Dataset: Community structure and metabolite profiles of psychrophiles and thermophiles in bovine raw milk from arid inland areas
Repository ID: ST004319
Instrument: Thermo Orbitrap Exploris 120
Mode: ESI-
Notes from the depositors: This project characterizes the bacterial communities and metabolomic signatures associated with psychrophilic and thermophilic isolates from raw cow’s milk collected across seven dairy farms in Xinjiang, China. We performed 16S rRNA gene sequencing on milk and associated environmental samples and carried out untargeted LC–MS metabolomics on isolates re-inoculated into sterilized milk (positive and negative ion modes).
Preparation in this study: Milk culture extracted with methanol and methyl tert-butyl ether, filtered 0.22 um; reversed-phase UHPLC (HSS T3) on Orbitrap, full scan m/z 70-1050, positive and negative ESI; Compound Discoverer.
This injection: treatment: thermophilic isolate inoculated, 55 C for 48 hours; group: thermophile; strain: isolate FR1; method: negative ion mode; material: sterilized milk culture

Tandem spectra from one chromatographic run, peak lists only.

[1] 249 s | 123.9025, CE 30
masses <- c(70.0009, 79.9395, 94.0310, 123.9026)
heights <- c(5, 5, 7, 100)

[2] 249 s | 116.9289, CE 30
masses <- c(73.0298, 99.9261, 116.9290)
heights <- c(1, 2, 100)

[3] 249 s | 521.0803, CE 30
masses <- c(110.9048, 176.0327, 190.7717, 199.1071, 233.0285)
heights <- c(13, 13, 16, 16, 100)

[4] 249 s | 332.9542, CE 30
masses <- c(99.9261, 154.9479, 172.9580, 233.0285, 268.9921, 269.9937, 287.0459, 332.9543)
heights <- c(19, 35, 4, 4, 100, 8, 7, 23)

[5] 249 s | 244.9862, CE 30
masses <- c(53.0092, 111.0464, 148.9153, 180.9901)
heights <- c(26, 24, 21, 100)

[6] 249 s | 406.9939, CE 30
masses <- c(68.2161, 91.3900, 134.1139, 233.0284, 342.8533)
heights <- c(68, 67, 78, 95, 100)

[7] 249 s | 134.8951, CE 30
masses <- c(99.9265, 134.8952)
heights <- c(1, 100)

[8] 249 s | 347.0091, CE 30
masses <- c(56.9052, 99.9260, 233.0284, 282.9718, 347.0127)
heights <- c(6, 14, 100, 66, 10)

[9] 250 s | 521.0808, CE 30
masses <- c(88.9982, 103.0233, 232.1581, 233.0283, 234.0317, 338.0206)
heights <- c(10, 11, 10, 100, 21, 13)

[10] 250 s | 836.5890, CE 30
masses <- c(91.1168, 225.1618, 790.5845, 791.5853)
heights <- c(3, 6, 100, 16)

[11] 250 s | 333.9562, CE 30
masses <- c(61.8851, 99.9261, 142.8881, 154.9482, 170.9050, 267.1417, 268.9920, 269.9938)
heights <- c(16, 32, 12, 98, 15, 16, 100, 44)

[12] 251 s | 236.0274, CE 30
masses <- c(235.0232, 235.0451, 236.0263, 236.0486)
heights <- c(61, 100, 24, 24)

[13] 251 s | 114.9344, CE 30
masses <- c(114.0571, 114.9346, 115.0404)
heights <- c(7, 100, 6)

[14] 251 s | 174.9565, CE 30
masses <- c(44.9984, 118.9668, 130.0587, 146.9617, 174.9565)
heights <- c(21, 8, 4, 100, 8)

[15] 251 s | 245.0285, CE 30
masses <- c(100.7671, 138.2702, 180.9904, 245.0288)
heights <- c(5, 7, 24, 100)

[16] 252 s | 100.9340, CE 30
masses <- c(57.0348, 59.0141, 73.0296, 90.9196, 100.9339)
heights <- c(11, 11, 38, 6, 100)

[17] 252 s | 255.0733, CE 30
masses <- c(167.9883, 211.1724, 237.8718)
heights <- c(65, 100, 54)

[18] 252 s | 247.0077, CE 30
masses <- c(163.1080, 247.0081)
heights <- c(6, 100)

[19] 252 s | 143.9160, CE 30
masses <- c(99.9261, 100.9340, 143.9160)
heights <- c(100, 3, 29)

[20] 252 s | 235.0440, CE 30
masses <- c(171.0824, 235.0444)
heights <- c(3, 100)

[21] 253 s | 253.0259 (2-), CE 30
masses <- c(66.0750, 134.2738, 141.8116, 253.0265, 368.3903, 408.6306)
heights <- c(21, 17, 19, 100, 19, 21)

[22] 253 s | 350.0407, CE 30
masses <- c(62.8638, 164.1908, 172.2579, 227.8493)
heights <- c(95, 100, 98, 90)

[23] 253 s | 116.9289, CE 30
masses <- c(73.0298, 99.9261, 116.9290)
heights <- c(1, 2, 100)

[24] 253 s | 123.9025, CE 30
masses <- c(94.0297, 96.0465, 123.9025)
heights <- c(12, 10, 100)

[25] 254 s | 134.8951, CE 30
masses <- c(134.0476, 134.8675, 134.8952, 135.0315, 135.0456)
heights <- c(5, 6, 100, 2, 2)

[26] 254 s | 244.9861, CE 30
masses <- c(52.6739, 60.7296, 128.3510, 139.7881, 180.9909)
heights <- c(54, 54, 57, 60, 100)

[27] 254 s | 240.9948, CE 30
masses <- c(52.9944, 224.1660, 225.1517, 230.0576)
heights <- c(86, 91, 100, 89)

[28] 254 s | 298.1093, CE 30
masses <- c(93.0351, 99.6945, 102.6079, 107.3063)
heights <- c(100, 23, 23, 22)

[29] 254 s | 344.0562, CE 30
masses <- c(91.0307, 152.0039, 162.0676, 163.0522, 192.0559, 207.0337, 217.0194, 243.0222, 298.0424, 301.0270)
heights <- c(50, 31, 100, 43, 31, 78, 46, 47, 60, 79)

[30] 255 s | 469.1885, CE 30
masses <- c(271.2910, 370.4084, 411.1114, 426.1342, 438.1724, 439.1806, 454.1665, 469.1899)
heights <- c(29, 26, 100, 99, 49, 57, 51, 80)

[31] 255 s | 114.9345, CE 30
masses <- c(41.7384, 45.3155, 45.3268, 51.2226, 102.9897, 114.9345)
heights <- c(6, 6, 6, 6, 6, 100)

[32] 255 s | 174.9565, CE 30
masses <- c(44.9984, 112.0489, 118.9668, 130.0594, 146.9617, 174.9564)
heights <- c(20, 4, 8, 4, 100, 8)

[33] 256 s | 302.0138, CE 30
masses <- c(74.9660, 134.1543, 238.0506, 302.0139)
heights <- c(2, 2, 6, 100)

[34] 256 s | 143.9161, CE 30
masses <- c(99.9262, 100.9346, 143.9160)
heights <- c(100, 3, 27)

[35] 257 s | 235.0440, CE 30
masses <- c(70.5810, 89.6725, 235.0446)
heights <- c(12, 11, 100)

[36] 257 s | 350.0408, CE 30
masses <- c(68.0878, 73.9235, 77.9985, 83.0009, 222.0815, 332.8553)
heights <- c(90, 99, 100, 90, 97, 100)

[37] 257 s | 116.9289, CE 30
masses <- c(73.0298, 99.9261, 116.9290)
heights <- c(1, 2, 100)

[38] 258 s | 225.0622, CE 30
masses <- c(54.3692, 58.9146, 120.2591, 132.0467, 225.0588)
heights <- c(45, 45, 41, 50, 100)

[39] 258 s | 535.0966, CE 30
masses <- c(121.8787, 243.3038, 247.0446, 253.7859, 266.9862, 506.4574, 516.2675)
heights <- c(36, 37, 100, 38, 41, 41, 37)

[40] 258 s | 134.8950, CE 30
masses <- c(134.0476, 134.8677, 134.8952, 134.9373, 135.0317, 135.0460)
heights <- c(6, 5, 100, 1, 2, 2)

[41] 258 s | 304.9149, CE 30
masses <- c(55.7941, 105.2043, 146.9624, 174.9567, 214.8622)
heights <- c(39, 39, 59, 100, 43)

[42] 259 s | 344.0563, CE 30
masses <- c(69.4889, 122.2318, 149.6562, 159.0618, 170.3199, 191.6724, 322.4395)
heights <- c(68, 74, 87, 76, 100, 78, 70)

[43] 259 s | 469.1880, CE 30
masses <- c(52.8919, 61.3514, 62.1052, 79.3379, 199.5679, 222.5317, 226.2350, 411.1118)
heights <- c(90, 73, 71, 94, 92, 76, 80, 100)

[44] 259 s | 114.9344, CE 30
masses <- c(40.0283, 59.0142, 108.1141, 114.9346)
heights <- c(7, 7, 7, 100)

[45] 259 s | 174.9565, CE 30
masses <- c(44.9984, 112.0493, 118.9667, 130.0591, 146.9617, 174.9567)
heights <- c(20, 4, 10, 5, 100, 9)

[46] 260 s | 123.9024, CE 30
masses <- c(65.9529, 94.0303, 123.9028)
heights <- c(11, 11, 100)

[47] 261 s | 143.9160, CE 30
masses <- c(84.9060, 99.9263, 143.9165)
heights <- c(6, 100, 25)

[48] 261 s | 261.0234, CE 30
masses <- c(93.8933, 258.7526, 261.0251)
heights <- c(26, 24, 100)

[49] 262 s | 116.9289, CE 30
masses <- c(73.0298, 99.9261, 116.9290)
heights <- c(1, 2, 100)

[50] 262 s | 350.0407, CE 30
masses <- c(78.7104, 121.6224, 138.3405, 141.4727, 145.9442, 176.2822, 315.9271)
heights <- c(83, 100, 88, 91, 91, 90, 98)

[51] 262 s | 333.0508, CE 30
masses <- c(53.1466, 94.8419, 154.9478, 159.3639, 176.1340, 271.6324)
heights <- c(16, 14, 100, 16, 14, 16)

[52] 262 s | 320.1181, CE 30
masses <- c(80.9654, 83.8645, 119.3923, 140.5345, 238.1459, 320.1183)
heights <- c(100, 5, 5, 5, 6, 85)

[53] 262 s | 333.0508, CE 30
masses <- c(54.8239, 68.1844, 86.6200, 126.3481, 154.9478, 173.9784, 233.3169)
heights <- c(17, 16, 20, 17, 100, 17, 16)

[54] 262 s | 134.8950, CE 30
masses <- c(99.9261, 134.8951)
heights <- c(1, 100)

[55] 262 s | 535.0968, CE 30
masses <- c(141.8869, 183.1909, 247.0457, 416.4564)
heights <- c(49, 46, 100, 46)

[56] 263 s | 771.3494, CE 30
masses <- c(150.0563, 186.1252, 255.1099, 263.1049, 272.1375, 459.8610, 665.3063)
heights <- c(9, 10, 16, 18, 100, 8, 18)

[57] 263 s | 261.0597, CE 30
masses <- c(53.1853, 88.8706, 222.6988, 261.0597)
heights <- c(4, 6, 5, 100)

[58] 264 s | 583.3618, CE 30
masses <- c(78.8162, 99.0091, 119.6936, 150.7600, 179.5062)
heights <- c(19, 100, 22, 19, 18)

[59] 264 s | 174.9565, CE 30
masses <- c(44.9984, 118.9666, 130.0592, 146.9617, 174.9566)
heights <- c(19, 8, 4, 100, 7)

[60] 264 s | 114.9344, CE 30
masses <- c(44.4506, 63.8081, 114.9345)
heights <- c(5, 5, 100)

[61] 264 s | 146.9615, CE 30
masses <- c(44.9983, 102.9339, 118.9670, 143.8229)
heights <- c(46, 67, 100, 31)

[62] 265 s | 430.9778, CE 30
masses <- c(53.7035, 76.6661, 87.7259, 103.7729, 116.9294, 121.3502, 137.7762, 179.1111, 228.6403)
heights <- c(46, 50, 44, 41, 100, 48, 55, 47, 49)

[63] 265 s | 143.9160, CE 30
masses <- c(99.9261, 137.1522, 143.9162)
heights <- c(100, 7, 29)
